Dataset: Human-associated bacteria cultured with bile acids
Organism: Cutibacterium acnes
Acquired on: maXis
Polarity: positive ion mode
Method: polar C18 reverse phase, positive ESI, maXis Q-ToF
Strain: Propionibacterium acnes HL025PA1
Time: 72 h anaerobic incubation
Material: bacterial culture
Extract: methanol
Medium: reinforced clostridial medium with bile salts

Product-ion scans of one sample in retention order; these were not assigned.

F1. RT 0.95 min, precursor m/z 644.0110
{"mz": [110.072,120.082,158.094,171.078,242.114,244.165,246.133,262.153,273.142,285.140,286.137,288.068,304.151,313.150,320.161,343.070,387.156,412.174,415.212,421.236,471.225,542.310,555.952,563.254,590.283,641.339,642.341,644.010],
 "rel_int": [14,12,12,19,15,12,14,11,12,12,11,18,13,24,13,12,13,23,16,13,12,14,12,11,23,74,38,100]}

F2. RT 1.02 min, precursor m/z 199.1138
{"mz": [83.060,84.079,86.096,93.044,110.071,111.074,128.950,136.087,138.066,153.104,156.081,166.060,169.131,178.131,181.107],
 "rel_int": [3,2,13,4,100,6,2,4,4,2,2,7,2,5,6]}

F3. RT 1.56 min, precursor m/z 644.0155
{"mz": [87.978,159.078,175.118,187.107,199.085,245.114,251.075,300.120,317.155,342.138,344.162,357.175,381.045,381.133,392.160,414.195,424.166,457.197,467.246,486.220,490.137,516.200,580.317,622.044,626.316,639.985,642.311,644.014],
 "rel_int": [23,30,36,31,22,44,25,27,54,23,23,30,22,26,35,69,26,34,31,24,23,28,34,25,35,24,29,100]}

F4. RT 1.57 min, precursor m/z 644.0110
{"mz": [86.096,155.081,173.094,244.135,244.178,307.194,309.121,310.088,322.089,338.168,345.130,377.149,381.067,414.194,428.524,458.212,474.230,487.237,509.738,512.248,515.589,537.188,577.820,602.022,632.752,641.314,642.268,644.011],
 "rel_int": [8,9,8,18,9,8,8,8,10,8,8,8,8,15,10,9,11,13,9,8,9,8,11,20,8,17,10,100]}

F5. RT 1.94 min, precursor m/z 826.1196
{"mz": [146.060,188.071,189.072,205.097,206.099,622.029,623.032,624.035,644.008],
 "rel_int": [3,40,5,11,2,100,16,3,2]}

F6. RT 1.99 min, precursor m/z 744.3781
{"mz": [191.116,205.097,215.141,237.128,240.099,324.190,430.209,446.209,448.206,454.231,458.205,459.210,476.212,477.222,591.279,622.023,623.017,644.332,660.333,661.342,662.334,672.335,690.342,691.348,692.349,726.363,727.369,744.380],
 "rel_int": [20,11,51,27,17,12,20,31,15,12,23,13,31,22,11,20,13,10,56,15,21,32,100,62,13,23,22,47]}

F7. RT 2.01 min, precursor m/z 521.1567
{"mz": [86.094,143.083,146.026,164.107,173.058,176.110,188.072,194.122,196.128,212.127,213.137,217.063,217.120,227.104,230.138,241.081,244.133,245.136,248.148,259.093,263.173,297.223,322.143,372.209,435.225,436.225,465.236,466.071],
 "rel_int": [22,14,100,28,13,16,12,28,12,19,17,53,13,16,95,22,41,17,13,21,43,12,19,14,36,15,22,12]}

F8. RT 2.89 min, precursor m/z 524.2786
{"mz": [98.059,110.072,120.079,136.076,143.155,171.150,172.152,195.109,197.127,199.146,217.134,229.156,245.118,267.092,342.187,376.683,377.186,377.686,395.154,425.210,425.710,426.214,455.253,472.294,481.262,486.273,508.238,509.238],
 "rel_int": [6,3,6,4,4,71,10,3,3,16,8,3,8,5,4,45,21,7,4,100,68,13,3,3,3,4,15,3]}

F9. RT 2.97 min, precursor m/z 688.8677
{"mz": [86.097,120.082,133.061,183.149,212.102,213.088,213.122,215.140,217.081,229.156,230.114,231.118,252.138,337.228,365.219,366.220,385.248,399.206,408.194,440.249,468.734,478.265,484.245,517.251,563.289,609.344,610.346,686.371],
 "rel_int": [9,4,4,8,4,10,5,4,4,17,100,6,4,15,5,3,4,3,4,5,3,7,10,4,4,18,4,4]}

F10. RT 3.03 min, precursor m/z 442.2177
{"mz": [85.025,86.097,97.030,143.056,150.089,162.093,171.150,183.149,198.117,216.120,279.182,297.150,300.145,310.212,347.177,352.161,360.673,365.847,366.179,368.674,371.703,396.717,402.196,410.693,414.197,424.184,433.190,433.691],
 "rel_int": [34,29,21,22,31,35,35,20,100,77,37,27,22,23,20,22,29,35,27,29,21,34,26,35,22,50,49,31]}

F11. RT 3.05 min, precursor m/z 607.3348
{"mz": [86.096,133.061,136.077,155.082,183.148,185.166,186.167,211.145,213.088,213.159,214.164,217.134,229.156,230.114,231.116,245.131,252.141,261.123,337.225,338.227,365.220,366.219,376.220,399.203,473.274,581.340,592.354,594.320],
 "rel_int": [4,8,9,5,8,14,3,4,10,11,3,9,4,100,13,6,5,4,17,5,11,5,3,3,3,4,3,6]}

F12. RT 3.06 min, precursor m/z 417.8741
{"mz": [84.043,86.097,130.068,136.074,185.172,187.108,195.120,206.098,226.133,260.105,272.131,276.109,296.135,301.146,308.165,318.155,326.111,335.150,343.058,345.667,347.666,378.160,382.153,392.684,394.198,394.696,399.197,404.182],
 "rel_int": [24,100,24,61,47,46,33,26,28,47,28,27,37,26,26,25,27,25,32,40,25,27,24,45,86,54,26,25]}

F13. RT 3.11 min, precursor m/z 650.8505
{"mz": [120.079,133.059,136.075,155.080,173.129,183.148,201.124,202.124,213.088,230.114,231.116,244.130,245.130,252.133,300.193,301.198,337.224,338.227,365.217,366.218,399.199,463.257,464.263,581.350,594.323,595.321,609.342,610.341],
 "rel_int": [4,3,4,2,12,7,23,3,9,100,11,5,6,4,25,6,28,5,16,4,5,8,3,3,10,5,8,5]}

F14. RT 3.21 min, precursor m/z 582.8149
{"mz": [120.082,129.102,155.083,178.122,183.145,217.135,229.156,230.156,245.125,248.152,263.176,293.190,313.157,321.174,339.194,342.182,348.230,383.228,399.204,410.256,411.182,434.257,446.252,484.250,485.238,496.247,502.245,532.764],
 "rel_int": [32,18,20,17,32,32,100,18,27,15,28,16,15,29,20,18,16,49,34,19,29,15,16,16,21,22,18,27]}

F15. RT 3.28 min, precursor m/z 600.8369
{"mz": [86.060,86.098,169.019,171.115,189.085,190.093,210.100,217.136,245.130,300.056,300.176,328.181,334.112,341.129,342.059,342.179,360.198,387.200,414.783,427.871,443.260,501.248,540.775,559.302,560.218,573.344,593.717,594.572],
 "rel_int": [16,32,11,15,100,18,14,50,48,15,15,11,11,11,13,11,18,14,14,14,14,11,13,18,13,12,11,15]}

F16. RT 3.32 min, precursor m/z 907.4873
{"mz": [86.097,136.082,227.097,229.116,314.175,326.172,342.190,344.180,345.184,446.715,472.246,472.295,483.406,583.331,584.324,637.318,644.001,682.414,734.357,735.375,803.429,806.428,833.427,834.445,869.439,870.456,887.488,888.473],
 "rel_int": [11,6,11,9,7,10,8,100,12,7,8,8,8,33,9,6,20,7,7,6,12,9,9,11,10,10,7,8]}

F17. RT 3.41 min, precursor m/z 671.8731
{"mz": [169.133,197.128,198.135,199.137,230.116,244.132,249.050,268.201,294.185,296.198,297.209,327.183,342.195,344.185,347.101,367.265,386.232,389.251,395.273,404.232,417.258,460.670,508.277,524.774,538.792,580.849,598.848,635.648],
 "rel_int": [60,48,23,8,9,12,7,8,9,100,15,7,7,16,7,22,7,10,21,8,7,7,8,7,7,7,10,7]}

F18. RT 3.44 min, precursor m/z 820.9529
{"mz": [120.079,183.112,200.141,228.135,244.125,263.143,295.113,313.161,325.183,356.134,360.194,489.484,582.810,583.325,596.951,598.933,644.021,707.392,707.891,708.397,719.637,725.376,728.926,746.140,771.434,800.444,804.416,820.958],
 "rel_int": [17,18,22,19,14,19,11,23,27,13,100,12,14,14,12,17,19,56,48,21,13,15,17,11,13,12,12,17]}

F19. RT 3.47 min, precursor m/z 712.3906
{"mz": [86.095,135.990,200.135,230.116,244.126,245.111,279.107,338.182,342.182,344.185,350.197,359.223,380.916,411.226,431.701,440.238,460.743,571.782,583.033,583.323,584.351,591.890,597.328,640.719,648.980,668.158,698.692,709.702],
 "rel_int": [12,12,12,23,11,100,14,14,16,25,14,11,14,11,13,13,12,12,11,18,15,14,16,12,12,13,17,11]}

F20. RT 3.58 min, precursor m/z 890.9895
{"mz": [197.129,227.104,232.149,245.121,270.148,360.193,361.200,374.174,395.287,465.244,482.267,491.775,516.800,530.297,583.333,620.334,643.307,662.347,669.288,687.045,726.735,791.735,794.953,827.417,829.444,850.415,854.417,885.878],
 "rel_int": [14,10,10,17,11,100,12,10,13,10,11,11,13,13,49,15,10,10,12,10,11,13,10,14,11,11,10,11]}

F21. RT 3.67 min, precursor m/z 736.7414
{"mz": [98.063,129.070,141.101,183.117,184.112,200.141,211.145,227.105,228.137,296.202,342.192,344.180,396.254,409.249,426.219,474.741,475.248,610.351,618.354,621.339,633.004,634.424,638.356,641.341,643.999,660.343,662.389,666.020],
 "rel_int": [11,11,22,10,11,100,10,13,33,10,10,16,9,12,12,42,19,12,9,9,12,9,18,10,12,12,9,20]}

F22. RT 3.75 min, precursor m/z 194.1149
{"mz": [98.060,107.048,108.994,123.086,133.071,135.044,136.047,137.044,146.062,158.926,165.067,169.136],
 "rel_int": [6,65,4,7,5,100,20,9,7,6,8,6]}

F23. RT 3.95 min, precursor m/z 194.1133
{"mz": [83.931,84.960,88.950,98.057,100.076,107.048,108.057,111.945,131.003,132.006,133.962,134.945,135.044,136.048,137.025,175.044],
 "rel_int": [16,6,5,5,12,41,6,7,5,7,5,8,100,14,5,8]}

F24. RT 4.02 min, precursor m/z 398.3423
{"mz": [83.090,87.024,117.960,144.015,186.963,211.992,212.949,231.872,238.971,240.957,275.939,277.906,278.096,283.019,288.874,289.022,291.933,313.033,331.956,339.868,343.843,344.987,350.175,354.849,372.885,373.953,375.953,398.341],
 "rel_int": [7,6,7,5,7,6,7,6,5,5,9,11,7,6,7,8,7,6,5,6,8,10,5,6,7,6,6,100]}

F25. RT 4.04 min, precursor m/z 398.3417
{"mz": [81.067,87.111,98.960,115.961,117.959,135.119,136.949,149.982,191.061,205.126,222.947,228.122,228.995,243.941,246.924,249.095,255.114,262.001,280.155,290.096,300.912,302.959,303.797,307.350,317.896,318.180,328.992,398.343],
 "rel_int": [8,10,5,11,8,8,6,6,6,5,8,5,6,8,6,9,7,8,6,8,9,5,6,8,6,8,8,100]}

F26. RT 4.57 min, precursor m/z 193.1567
{"mz": [79.057,80.947,84.959,98.061,104.949,107.048,107.953,108.049,109.039,128.984,132.842,133.015,134.069,135.045,135.983,136.930,144.884,150.874,154.969,187.023,191.075],
 "rel_int": [4,7,9,5,5,73,5,11,4,5,4,5,5,100,5,6,7,7,9,6,5]}

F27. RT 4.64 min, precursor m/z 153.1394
{"mz": [77.036,86.991,95.089,104.050,107.060,110.070,124.075,125.103,134.014,153.140],
 "rel_int": [5,9,11,8,10,6,10,9,11,100]}

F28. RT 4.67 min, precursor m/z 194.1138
{"mz": [91.051,98.062,98.987,105.070,107.048,115.054,124.019,126.936,135.044,136.049,136.074,137.047,138.955,147.088,152.931,153.930,173.015,191.960],
 "rel_int": [7,12,6,7,78,5,7,7,100,5,6,6,4,6,5,6,7,7]}

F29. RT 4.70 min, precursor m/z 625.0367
{"mz": [393.969,415.971,455.989,475.994,477.989,540.007,541.011,558.017,622.029,623.031],
 "rel_int": [2,2,2,3,4,12,2,4,100,17]}

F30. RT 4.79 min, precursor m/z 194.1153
{"mz": [78.999,79.052,83.976,84.958,107.048,109.024,112.993,116.964,120.077,121.078,132.930,135.045,136.049,137.070,149.110,154.941,157.017,162.074,165.130,175.117,177.106,182.972],
 "rel_int": [7,7,7,7,72,6,9,8,8,7,5,100,18,7,8,5,7,9,9,10,7,6]}
